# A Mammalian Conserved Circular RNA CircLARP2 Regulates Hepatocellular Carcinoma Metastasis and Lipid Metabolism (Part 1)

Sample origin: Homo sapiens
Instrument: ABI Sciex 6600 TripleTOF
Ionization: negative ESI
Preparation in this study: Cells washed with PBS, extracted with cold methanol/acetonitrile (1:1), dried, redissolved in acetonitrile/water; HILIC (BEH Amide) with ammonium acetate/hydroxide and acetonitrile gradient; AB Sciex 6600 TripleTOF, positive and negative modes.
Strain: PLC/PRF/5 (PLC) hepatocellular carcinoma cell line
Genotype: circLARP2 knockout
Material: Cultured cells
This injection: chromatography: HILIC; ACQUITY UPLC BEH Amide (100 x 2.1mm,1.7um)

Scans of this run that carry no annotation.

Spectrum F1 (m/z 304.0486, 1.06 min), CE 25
108.9417/1000
304.0480/727
268.0269/566
79.9388/301
252.0500/126
148.0219/83
210.0921/82
164.0165/69
238.0698/65
137.0061/55
224.0542/43
215.2474/39
256.0807/35
147.0142/33

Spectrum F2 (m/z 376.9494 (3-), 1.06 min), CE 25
157.0109/1000
104.9531/953
301.9019/600
265.1488/403
829.1373/374
172.8685/368
266.1822/367
649.5988/339
1101.5544/328
147.9150/322
529.2438/292
137.1773/288
139.7319/286
112.9856/286

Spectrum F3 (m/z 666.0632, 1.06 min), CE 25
666.0624/1000
301.9512/63
634.1216/59
380.9563/56
174.9560/56
244.9635/52
75.0631/44
85.0369/38

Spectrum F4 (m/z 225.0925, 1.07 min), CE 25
225.0928/1000
89.0235/304
156.8961/208
157.0118/174
126.9047/154
112.9850/114
215.0605/102
131.0120/68
123.9018/52
130.0658/50
92.9271/48
168.0295/47
191.0980/43
85.0554/40

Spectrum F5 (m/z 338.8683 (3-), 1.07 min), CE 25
102.9561/1000
112.9851/269
265.1494/220
170.9439/142
271.0721/138
562.7214/114
254.9269/112
836.8708/104
283.6325/99

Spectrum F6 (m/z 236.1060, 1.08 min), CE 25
236.1063/1000
79.9387/980
132.0483/756
188.1114/344
103.9193/85
168.0278/80
192.1158/64
204.1063/55
218.0953/28
172.1341/22
146.9380/21
190.9294/20

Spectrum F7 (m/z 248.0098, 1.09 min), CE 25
180.0665/1000
202.0035/656
146.9611/215
202.0486/202
248.0100/92
118.0505/82
215.7817/58
203.9834/49
112.9856/32
105.0422/28
117.0207/27
218.0351/27

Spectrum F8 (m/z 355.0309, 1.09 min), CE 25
218.9826/1000
355.0299/967
311.0406/421
102.9563/337
253.1555/256
345.1151/223
217.9398/218
92.0024/209
156.0297/187
181.0811/186

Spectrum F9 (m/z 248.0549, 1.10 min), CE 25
180.0666/1000
202.0034/727
202.0484/244
146.9609/212
203.9832/95
118.0508/90
248.0551/85
112.9849/70

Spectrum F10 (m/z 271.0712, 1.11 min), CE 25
203.0826/1000
186.9299/460
225.0646/327
126.9044/313
102.9559/308
216.1155/168
173.0250/124
166.0713/120
94.9237/107
86.0104/100

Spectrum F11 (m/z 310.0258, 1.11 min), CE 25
264.0197/1000
310.0274/257
206.1164/136
241.9852/99
120.9684/99
262.7566/95
160.8457/93
77.9500/92

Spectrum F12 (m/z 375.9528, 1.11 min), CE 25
330.9536/1000
217.9377/591
174.2100/584
